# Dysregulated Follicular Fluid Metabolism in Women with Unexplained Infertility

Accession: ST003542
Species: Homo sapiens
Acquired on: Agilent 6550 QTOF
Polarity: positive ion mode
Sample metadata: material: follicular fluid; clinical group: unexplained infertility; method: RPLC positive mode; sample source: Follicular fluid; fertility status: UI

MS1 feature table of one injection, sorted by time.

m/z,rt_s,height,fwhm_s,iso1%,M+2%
213.0689,1199,5.3e2,19,-,-
122.0944,1199,4.9e2,47,-,-
102.9464,1199,4.5e2,67,-,-
313.2113,1199,3.3e2,23,-,-
377.8935,1199,2.6e2,24,-,-
476.6145,1199,2.4e2,11,-,-
170.0448,1200,7.8e2,30,-,-
222.1083,1200,7.2e2,73,-,-
236.1454,1200,5.3e2,61,-,-
197.0748,1200,5.2e2,43,-,-
183.9109,1200,4.7e2,54,-,-
196.0689,1200,4.5e2,31,-,-
255.2278,1200,4.1e2,73,-,-
110.0078,1200,3.4e2,32,-,-
594.5272,1200,3.2e2,27,-,-
263.2321,1200,3.1e2,23,-,-
136.0203,1200,2.9e2,33,-,-
156.0991,1202,5.8e2,138,-,-
129.0684,1202,5.6e2,32,-,-
190.0455,1202,4.1e2,27,-,-
147.9806,1202,3.9e2,87,-,-
259.1091,1202,3.4e2,20,-,-
340.3512,1202,3.2e2,23,-,-
216.0600,1205,7.1e2,139,-,-
149.9401,1205,5.0e2,59,-,-
135.9651,1205,4.8e2,56,-,-
229.0643,1205,4.7e2,29,-,-
120.0294,1205,4.7e2,21,-,-
312.7707,1205,4.7e2,11,-,-
157.9674,1205,4.2e2,47,-,-
154.1300,1205,3.8e2,23,-,-
157.1304,1205,3.6e2,25,-,-
313.2683,1205,3.5e2,23,-,-
510.8316,1205,3.5e2,17,-,-
143.9567,1205,3.5e2,36,-,-
165.0615,1208,6.3e2,52,-,-
132.1182,1208,4.0e2,68,-,-
234.0745,1208,3.8e2,16,-,-
243.0792,1208,3.4e2,23,-,-
243.1037,1208,3.1e2,19,-,-
219.0186,1208,3.1e2,30,-,-
484.6276,1208,2.8e2,20,-,-
200.0883,1211,7.0e2,95,-,-
191.1020,1211,5.1e2,24,-,-
418.6550,1211,4.8e2,61,-,-
257.2631,1211,4.1e2,66,-,-
178.9929,1211,3.3e2,12,-,-
146.0247,1211,3.2e2,35,-,-
164.9254,1213,8.6e2,89,-,-
128.5744,1213,5.2e2,64,-,-
131.0486,1213,5.0e2,56,-,-
284.9301,1213,4.7e2,30,-,-
160.0932,1213,4.6e2,49,-,-
196.0627,1213,4.5e2,25,-,-
286.9292,1213,3.8e2,28,-,-
144.9959,1215,8.2e2,44,-,-
178.1046,1215,5.5e2,35,-,-
256.8169,1215,4.1e2,23,-,-
150.0715,1215,3.9e2,24,-,-
185.1269,1215,3.7e2,14,-,-
478.6110,1215,3.3e2,41,-,-
218.1028,1215,3.0e2,12,-,-
238.0963,1215,2.9e2,19,-,-
155.1046,1220,7.3e2,45,-,-
150.0538,1220,5.3e2,36,-,-
227.0751,1220,4.5e2,12,-,-
385.3395,1220,3.2e2,19,-,-
157.0502,1221,1.0e3,90,-,-
199.0854,1221,7.1e2,30,-,-
169.0460,1221,6.4e2,27,-,-
103.0519,1221,3.5e2,19,-,-
357.0561,1221,3.3e2,17,-,-
192.0127,1223,1.2e3,22,-,-
186.9954,1223,6.1e2,27,-,-
133.0618,1223,5.1e2,54,-,-
128.5561,1223,5.0e2,45,-,-
102.9463,1223,4.6e2,35,-,-
224.1244,1223,4.6e2,12,-,-
482.6303,1223,4.3e2,44,-,-
259.0785,1225,5.9e2,37,-,-
134.0682,1225,4.8e2,45,-,-
215.0159,1225,4.0e2,22,-,-
208.9807,1225,3.8e2,15,-,-
114.0619,1230,9.9e2,103,-,-
165.0159,1230,7.0e2,202,-,-
200.9978,1230,6.7e2,76,-,-
383.3249,1230,5.2e2,124,-,-
170.9894,1230,4.3e2,24,-,-
211.1326,1230,3.4e2,45,-,-
518.4864,1230,3.3e2,23,-,-
194.8384,1230,3.2e2,44,-,-
334.0185,1230,3.0e2,19,-,-
153.0650,1232,1.1e3,95,-,-
102.0531,1232,7.4e2,45,-,-
239.0117,1232,4.7e2,20,-,-
221.0206,1232,3.6e2,13,-,-
181.9831,1232,3.5e2,23,-,-
476.6138,1232,2.7e2,19,-,-
149.0340,1233,4.7e2,35,-,-
114.9645,1233,4.3e2,70,-,-
